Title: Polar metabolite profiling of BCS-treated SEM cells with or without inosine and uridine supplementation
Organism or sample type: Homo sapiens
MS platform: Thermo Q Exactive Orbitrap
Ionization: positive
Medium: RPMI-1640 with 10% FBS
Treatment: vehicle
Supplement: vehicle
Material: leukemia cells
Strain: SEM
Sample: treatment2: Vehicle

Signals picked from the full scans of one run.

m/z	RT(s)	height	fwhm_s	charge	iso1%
275.087	461	5.4e5	20	-	-
428.139	461	4.4e5	13	-	-
265.066	461	3.9e5	13	-	-
411.076	461	3.7e5	16	-	-
214.180	461	3.6e5	28	-	-
118.050	461	3.4e5	17	-	-
238.092	461	3.3e5	20	-	-
168.069	461	3.3e5	31	-	-
656.068	461	3.2e5	21	-	-
758.566	461	3.0e5	9	-	-
139.039	461	3.0e5	18	-	-
258.060	461	2.9e5	11	-	-
214.099	461	2.7e5	23	-	-
204.050	461	2.6e5	13	-	-
456.134	461	2.4e5	17	-	-
315.069	461	2.2e5	21	-	-
524.162	461	2.1e5	7	-	-
395.046	462	9.2e5	17	-	-
144.029	462	7.9e5	21	-	-
658.065	462	7.8e5	15	-	-
312.092	462	6.6e5	18	-	-
721.053	462	6.1e5	17	-	-
414.123	462	5.2e5	21	-	-
218.066	462	4.9e5	18	-	-
275.075	462	4.8e5	22	-	-
432.143	462	4.6e5	14	-	-
239.139	462	4.4e5	67	-	-
227.055	462	4.3e5	25	-	-
79.229	462	4.2e5	6	-	-
553.059	462	4.0e5	14	-	-
230.046	462	3.6e5	17	-	-
185.044	462	3.5e5	17	-	-
338.086	462	3.4e5	24	-	-
183.029	462	3.2e5	17	-	-
317.047	462	3.1e5	22	-	-
445.053	462	3.1e5	11	-	-
169.049	462	2.9e5	16	-	-
299.108	462	2.6e5	17	-	-
339.047	462	2.5e5	14	-	-
680.478	462	2.4e5	100	-	-
123.044	462	2.2e5	20	-	-
210.079	462	2.2e5	15	-	-
176.044	462	2.2e5	15	-	-
219.057	462	2.2e5	28	-	-
79.672	462	2.1e5	11	-	-
137.023	462	2.0e5	11	-	-
132.051	462	1.9e5	7	-	-
309.129	463	7.0e5	20	-	-
415.084	463	6.2e5	16	-	-
196.064	463	6.0e5	16	-	-
375.091	463	5.8e5	22	-	-
554.056	463	5.2e5	14	-	-
155.034	463	5.1e5	15	-	-
190.071	463	4.6e5	15	-	-
226.092	463	4.3e5	17	-	-
289.041	463	3.8e5	17	-	-
505.048	463	3.7e5	18	-	-
396.113	463	3.0e5	22	-	-
356.071	463	3.0e5	16	-	-
233.046	463	2.9e5	25	-	-
145.049	463	2.8e5	16	-	-
130.069	463	2.7e5	22	-	-
151.039	463	2.4e5	11	-	-
135.044	463	2.4e5	11	-	-
790.621	463	2.3e5	17	-	-
302.070	463	2.3e5	18	-	-
556.053	463	2.1e5	13	-	-
400.253	463	2.0e5	15	-	-
199.060	464	9.6e5	13	-	-
243.050	464	8.8e5	15	-	-
83.060	464	7.1e5	185	-	-
197.044	464	6.3e5	15	-	-
609.056	464	3.4e5	14	-	-
363.032	464	3.3e5	20	-	-
298.112	464	3.0e5	20	-	-
170.117	464	2.9e5	32	-	-
228.050	464	2.7e5	23	-	-
340.087	464	2.6e5	9	-	-
256.103	464	2.4e5	13	-	-
310.310	464	2.2e5	13	-	-
251.076	464	2.2e5	13	-	-
297.092	464	2.1e5	20	-	-
144.065	464	1.9e5	28	-	-
78.785	464	1.9e5	13	-	-
88.063	464	1.6e5	6	-	-
193.054	465	1.0e6	18	-	-
287.043	465	9.9e5	18	-	-
450.047	465	9.4e5	18	-	-
173.044	465	8.9e5	17	-	-
111.008	465	8.6e5	15	-	-
495.062	465	7.6e5	21	-	-
85.028	465	6.6e5	14	-	-
344.040	465	5.9e5	15	-	-
660.062	465	5.8e5	21	-	-
605.062	465	5.6e5	16	-	-
164.092	465	5.6e5	23	-	-
607.059	465	4.9e5	15	-	-
276.195	465	4.7e5	99	-	-
124.073	465	4.7e5	20	-	-
550.062	465	4.3e5	15	-	-
253.091	465	3.7e5	22	-	-
233.026	465	3.7e5	16	-	-
219.047	465	3.6e5	10	-	-
603.064	465	3.4e5	15	-	-
216.086	465	3.0e5	17	-	-
447.051	465	3.0e5	13	-	-
723.050	465	2.9e5	10	-	-
131.034	465	2.9e5	16	-	-
377.166	465	2.7e5	23	-	-
454.118	465	2.7e5	23	-	-
271.043	465	2.5e5	23	-	-
209.044	465	2.4e5	8	-	-
125.071	465	2.2e5	36	-	-
103.039	465	2.1e5	9	-	-
444.331	465	2.0e5	14	-	-
179.055	465	1.8e5	5	-	-
196.082	465	1.8e5	8	-	-
368.118	465	1.8e5	8	-	-
230.175	465	1.7e5	16	-	-
180.087	466	9.0e5	21	-	-
389.056	466	7.3e5	17	-	-
113.023	466	7.0e5	11	-	-
337.093	466	6.3e5	17	-	-
95.013	466	6.2e5	11	-	-
552.059	466	6.0e5	11	-	-
288.055	466	5.5e5	13	-	-
97.028	466	5.2e5	13	-	-
204.044	466	5.1e5	23	-	-
194.066	466	4.8e5	14	-	-
181.049	466	4.6e5	13	-	-
368.099	466	4.5e5	13	-	-
215.055	466	4.4e5	18	-	-
551.062	466	4.4e5	15	-	-
162.076	466	3.8e5	17	-	-
79.451	466	3.7e5	16	-	-
79.007	466	3.4e5	17	-	-
426.123	466	3.4e5	26	-	-
315.111	466	3.3e5	14	-	-
324.092	466	3.2e5	20	-	-
397.044	466	3.0e5	15	-	-
283.078	466	2.3e5	17	-	-
120.070	466	2.3e5	14	-	-
188.067	466	2.3e5	11	-	-
245.113	466	1.7e5	14	-	-
128.034	467	7.6e5	20	-	-
115.039	467	6.4e5	21	-	-
276.071	467	6.1e5	16	-	-
181.037	467	6.1e5	18	-	-
157.013	467	5.0e5	11	-	-
158.154	467	4.3e5	24	-	-
371.041	467	3.7e5	26	-	-
416.139	467	3.7e5	15	-	-
178.123	467	3.5e5	29	-	-
127.039	467	3.3e5	17	-	-
150.128	467	3.2e5	97	-	-
162.040	467	3.1e5	29	-	-
188.176	467	3.0e5	34	-	-
167.034	467	3.0e5	20	-	-
452.044	467	2.8e5	23	-	-
398.128	467	2.6e5	30	-	-
199.021	467	2.6e5	10	-	-
430.108	467	2.3e5	11	-	-
176.055	467	2.0e5	16	-	-
403.084	467	1.8e5	13	-	-
217.034	467	1.5e5	6	-	-
251.123	469	7.8e5	21	-	-
542.068	469	6.6e5	11	-	-
191.055	469	5.3e5	16	-	-
358.071	469	3.9e5	26	-	-
335.037	469	3.8e5	13	-	-
284.097	469	3.5e5	22	-	-
217.082	469	3.0e5	10	-	-
214.071	469	2.8e5	28	-	-
358.114	469	2.8e5	8	-	-
155.045	469	2.7e5	10	-	-
345.056	469	2.6e5	10	-	-
664.056	469	2.2e5	18	-	-
428.036	469	1.8e5	20	-	-
200.165	469	1.8e5	9	-	-
278.086	470	8.1e5	32	-	-
301.052	470	6.7e5	16	-	-
106.086	470	6.0e5	45	-	-
386.128	470	4.9e5	17	-	-
167.045	470	4.6e5	17	-	-
264.071	470	3.9e5	15	-	-
321.079	470	3.7e5	16	-	-
433.094	470	3.6e5	23	-	-
373.054	470	3.6e5	13	-	-
227.183	470	3.3e5	90	-	-
405.100	470	3.1e5	22	-	-
372.130	470	3.1e5	14	-	-
234.061	470	2.8e5	10	-	-
248.016	470	2.6e5	15	-	-
249.060	470	2.6e5	10	-	-
400.144	470	2.5e5	24	-	-
285.105	470	2.5e5	6	-	-
221.003	470	2.2e5	7	-	-
329.047	470	2.1e5	11	-	-
548.504	470	2.1e5	8	-	-
172.024	470	2.0e5	7	-	-
